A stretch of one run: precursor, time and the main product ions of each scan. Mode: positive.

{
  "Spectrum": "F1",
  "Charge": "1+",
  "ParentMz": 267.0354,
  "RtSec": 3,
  "ms2": [[73.047, 100], [75.027, 3], [91.058, 99], [211.027, 7], [225.043, 8], [227.022, 13], [229.001, 41], [240.946, 8], [247.013, 5], [248.990, 4], [250.970, 4], [251.002, 7], [252.983, 27], [265.019, 22], [267.035, 24]]
}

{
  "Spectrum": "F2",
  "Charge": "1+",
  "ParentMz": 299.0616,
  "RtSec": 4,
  "ms2": [[73.047, 21], [91.058, 33], [185.775, 12], [215.195, 17], [224.259, 24], [268.998, 34], [283.049, 22], [285.029, 100]]
}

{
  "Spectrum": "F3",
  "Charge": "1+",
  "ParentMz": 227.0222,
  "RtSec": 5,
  "ms2": [[101.087, 17], [197.013, 23], [217.975, 100], [225.043, 21]]
}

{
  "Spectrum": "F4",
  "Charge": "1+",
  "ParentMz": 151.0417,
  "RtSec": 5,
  "ms2": [[67.055, 16], [73.047, 31], [75.027, 26], [75.044, 28], [77.023, 26], [81.070, 19], [91.057, 43], [93.037, 25], [93.055, 43], [95.034, 22], [95.086, 44], [105.070, 16], [109.065, 23], [109.101, 24], [123.081, 18], [135.175, 12], [151.042, 100]]
}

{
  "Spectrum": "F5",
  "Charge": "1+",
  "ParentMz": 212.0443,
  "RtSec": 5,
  "ms2": [[151.043, 38], [192.207, 44], [212.047, 100]]
}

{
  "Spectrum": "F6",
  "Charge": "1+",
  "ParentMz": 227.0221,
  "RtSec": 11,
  "ms2": [[58.076, 87], [115.065, 89], [128.093, 85], [150.919, 81], [209.031, 84], [224.273, 100]]
}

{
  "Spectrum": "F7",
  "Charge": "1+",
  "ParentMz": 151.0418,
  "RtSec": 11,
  "ms2": [[67.055, 13], [73.047, 27], [75.027, 19], [75.044, 33], [77.023, 23], [81.070, 13], [91.058, 42], [93.037, 17], [93.055, 42], [93.070, 14], [95.034, 16], [95.086, 27], [109.065, 18], [109.101, 15], [151.042, 100]]
}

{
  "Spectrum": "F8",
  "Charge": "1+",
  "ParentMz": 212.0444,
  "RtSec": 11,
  "ms2": [[80.055, 27], [210.030, 28], [212.047, 100]]
}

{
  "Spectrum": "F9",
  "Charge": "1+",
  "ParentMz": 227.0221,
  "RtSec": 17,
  "ms2": [[93.872, 56], [191.204, 49], [225.040, 100]]
}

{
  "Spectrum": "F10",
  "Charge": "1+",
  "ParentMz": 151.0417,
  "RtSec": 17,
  "ms2": [[73.048, 42], [75.027, 19], [75.044, 35], [77.023, 18], [79.055, 17], [81.071, 33], [91.058, 40], [93.055, 40], [95.034, 14], [95.086, 51], [100.936, 14], [105.070, 21], [109.065, 31], [109.102, 24], [117.963, 13], [123.081, 18], [123.118, 15], [151.041, 100]]
}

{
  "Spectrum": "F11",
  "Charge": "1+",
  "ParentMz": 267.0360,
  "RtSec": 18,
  "ms2": [[73.047, 97], [80.075, 7], [91.058, 100], [111.092, 7], [132.027, 7], [220.272, 20], [224.978, 16], [229.002, 31], [252.983, 26], [265.019, 22], [267.033, 13]]
}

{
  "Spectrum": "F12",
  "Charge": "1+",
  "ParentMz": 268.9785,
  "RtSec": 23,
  "ms2": [[52.918, 2], [57.071, 2], [63.917, 1], [63.997, 2], [142.049, 2], [254.962, 3], [266.997, 3], [268.978, 100]]
}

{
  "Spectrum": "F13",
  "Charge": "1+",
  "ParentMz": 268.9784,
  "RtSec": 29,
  "ms2": [[83.086, 2], [108.118, 1], [126.116, 2], [254.962, 2], [266.999, 2], [268.978, 100]]
}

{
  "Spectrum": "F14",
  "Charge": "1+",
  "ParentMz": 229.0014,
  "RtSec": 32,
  "ms2": [[69.071, 4], [229.001, 100]]
}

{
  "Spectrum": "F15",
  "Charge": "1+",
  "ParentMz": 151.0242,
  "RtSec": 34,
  "ms2": [[81.070, 32], [95.050, 30], [95.086, 40], [105.070, 26], [107.085, 19], [109.065, 30], [109.102, 24], [117.965, 22], [123.044, 18], [123.081, 20], [128.019, 32], [151.024, 100]]
}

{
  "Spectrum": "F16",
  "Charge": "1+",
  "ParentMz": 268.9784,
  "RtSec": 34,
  "ms2": [[55.055, 1], [73.047, 1], [91.058, 2], [125.866, 1], [267.000, 3], [268.978, 100]]
}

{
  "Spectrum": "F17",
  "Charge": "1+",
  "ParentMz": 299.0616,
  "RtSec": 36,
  "ms2": [[73.047, 7], [91.058, 5], [281.053, 8], [283.031, 15], [285.029, 15], [299.061, 100]]
}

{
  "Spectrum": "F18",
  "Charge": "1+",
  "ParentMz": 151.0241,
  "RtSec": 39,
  "ms2": [[81.070, 27], [91.058, 27], [93.054, 17], [95.086, 39], [105.070, 23], [109.065, 33], [117.966, 24], [123.081, 25], [123.117, 27], [133.065, 20], [151.024, 100]]
}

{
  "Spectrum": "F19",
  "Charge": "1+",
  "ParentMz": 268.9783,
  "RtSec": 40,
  "ms2": [[69.070, 1], [83.086, 1], [93.070, 1], [102.945, 1], [220.215, 3], [220.240, 3], [266.998, 2], [268.978, 100]]
}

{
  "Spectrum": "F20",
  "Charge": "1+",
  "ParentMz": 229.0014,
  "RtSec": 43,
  "ms2": [[57.071, 5], [68.091, 4], [178.106, 5], [229.001, 100]]
}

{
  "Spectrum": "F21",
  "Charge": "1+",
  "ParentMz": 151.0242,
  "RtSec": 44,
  "ms2": [[50.060, 13], [67.055, 21], [75.027, 21], [81.070, 20], [86.920, 14], [91.054, 16], [93.070, 16], [95.050, 21], [95.086, 40], [105.070, 21], [109.065, 18], [109.101, 19], [117.966, 23], [128.019, 30], [151.024, 100]]
}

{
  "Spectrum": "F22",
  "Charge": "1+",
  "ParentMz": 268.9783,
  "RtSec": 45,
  "ms2": [[83.086, 1], [201.931, 2], [254.961, 2], [266.998, 2], [268.978, 100]]
}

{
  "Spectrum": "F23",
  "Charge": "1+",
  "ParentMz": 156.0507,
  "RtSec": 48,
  "ms2": [[115.024, 11], [133.035, 100], [151.045, 68], [156.051, 65]]
}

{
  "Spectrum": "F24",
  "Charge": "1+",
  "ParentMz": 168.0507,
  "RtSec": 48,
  "ms2": [[84.960, 4], [105.964, 4], [116.966, 13], [139.982, 10], [140.056, 9], [144.961, 5], [158.066, 100]]
}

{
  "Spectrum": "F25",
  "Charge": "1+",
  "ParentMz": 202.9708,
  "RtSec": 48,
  "ms2": [[72.081, 7], [84.960, 25], [88.953, 70], [100.976, 4], [106.963, 7], [118.986, 7], [136.996, 17], [155.007, 5], [164.991, 33], [172.165, 3], [174.977, 10], [182.964, 4], [185.134, 4], [192.911, 6], [192.986, 100], [202.972, 9]]
}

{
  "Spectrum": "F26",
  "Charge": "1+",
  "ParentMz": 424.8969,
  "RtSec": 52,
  "ms2": [[90.977, 100], [106.951, 6], [220.935, 55], [288.922, 12]]
}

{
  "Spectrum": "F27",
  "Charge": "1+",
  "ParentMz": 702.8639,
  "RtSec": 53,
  "ms2": [[90.977, 59], [158.964, 51], [226.951, 100], [362.926, 6]]
}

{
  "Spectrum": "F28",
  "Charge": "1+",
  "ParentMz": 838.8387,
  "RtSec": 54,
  "ms2": [[90.977, 45], [158.964, 49], [226.951, 100], [294.939, 5], [362.926, 19], [430.913, 6]]
}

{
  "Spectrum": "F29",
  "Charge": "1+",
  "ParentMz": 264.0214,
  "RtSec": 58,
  "ms2": [[56.966, 4], [61.011, 23], [76.021, 3], [79.022, 7], [87.058, 3], [121.992, 4], [126.853, 4], [136.062, 4], [140.002, 45], [142.017, 8], [158.013, 46], [158.997, 3], [160.028, 6], [167.997, 7], [175.973, 16], [176.023, 13], [177.007, 5], [186.008, 33], [203.931, 9], [203.969, 41], [204.018, 100], [204.051, 4], [204.964, 4], [205.003, 4], [218.016, 7], [219.001, 5], [222.028, 94], [222.054, 5], [244.005, 3], [264.022, 10]]
}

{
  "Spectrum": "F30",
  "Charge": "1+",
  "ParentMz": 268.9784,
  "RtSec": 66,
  "ms2": [[81.070, 4], [140.836, 3], [176.993, 5], [251.181, 3], [268.978, 100]]
}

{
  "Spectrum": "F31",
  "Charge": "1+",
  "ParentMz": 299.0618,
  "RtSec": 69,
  "ms2": [[84.045, 17], [91.058, 6], [130.050, 7], [164.930, 6], [222.247, 8], [222.267, 7], [257.078, 8], [268.995, 8], [281.052, 8], [283.030, 24], [285.027, 12], [299.062, 100]]
}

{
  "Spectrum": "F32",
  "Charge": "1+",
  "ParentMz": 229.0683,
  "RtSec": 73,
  "ms2": [[56.998, 2], [75.026, 1], [143.081, 2], [191.069, 2], [224.281, 3], [229.068, 100]]
}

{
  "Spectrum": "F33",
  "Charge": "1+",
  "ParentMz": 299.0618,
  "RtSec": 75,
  "ms2": [[73.047, 8], [82.093, 6], [84.045, 8], [130.050, 6], [149.147, 6], [220.250, 12], [268.996, 6], [283.030, 18], [285.029, 13], [299.062, 100]]
}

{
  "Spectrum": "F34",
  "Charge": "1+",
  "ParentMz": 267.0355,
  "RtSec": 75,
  "ms2": [[130.982, 11], [136.062, 18], [137.046, 21], [137.065, 14], [154.981, 13], [172.992, 24], [178.982, 10], [182.977, 12], [188.927, 8], [194.976, 12], [196.992, 100], [220.993, 8], [239.002, 31]]
}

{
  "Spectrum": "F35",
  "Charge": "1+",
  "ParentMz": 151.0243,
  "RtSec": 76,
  "ms2": [[61.011, 10], [73.047, 57], [75.027, 4], [91.058, 100], [95.086, 4], [98.985, 3], [120.941, 3], [151.024, 9]]
}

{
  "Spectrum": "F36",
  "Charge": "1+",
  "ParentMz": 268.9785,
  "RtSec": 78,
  "ms2": [[95.117, 2], [154.981, 3], [172.939, 2], [172.992, 5], [182.975, 4], [188.924, 3], [194.976, 3], [196.992, 26], [239.002, 5], [266.999, 3], [268.978, 100]]
}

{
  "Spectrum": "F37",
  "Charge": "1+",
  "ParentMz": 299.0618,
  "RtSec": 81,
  "ms2": [[53.034, 5], [64.971, 5], [73.047, 6], [160.009, 6], [224.223, 9], [283.030, 23], [285.029, 13], [299.062, 100]]
}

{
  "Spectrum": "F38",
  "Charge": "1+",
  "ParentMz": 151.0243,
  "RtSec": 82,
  "ms2": [[61.011, 12], [73.047, 55], [91.058, 100], [98.985, 5], [105.070, 3], [109.101, 3], [117.966, 4], [122.985, 5], [123.044, 4], [151.024, 15]]
}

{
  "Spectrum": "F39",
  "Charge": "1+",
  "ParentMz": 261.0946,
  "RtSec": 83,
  "ms2": [[52.500, 5], [80.557, 6], [94.384, 6], [188.983, 10], [222.594, 8], [229.068, 96], [261.094, 100]]
}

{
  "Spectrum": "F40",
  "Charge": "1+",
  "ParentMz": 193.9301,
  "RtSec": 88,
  "ms2": [[58.066, 12], [72.938, 10], [113.964, 25], [131.975, 18], [135.044, 36], [141.970, 8], [149.060, 5], [157.013, 3], [170.914, 36], [170.974, 7], [170.997, 7], [188.925, 100], [193.930, 41]]
}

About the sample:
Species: Synechococcus sp. PCC 7502
MS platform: Q Exactive HF
Method: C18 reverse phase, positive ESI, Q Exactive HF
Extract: methanol-water (4:1)
Material: cell pellet
Dataset: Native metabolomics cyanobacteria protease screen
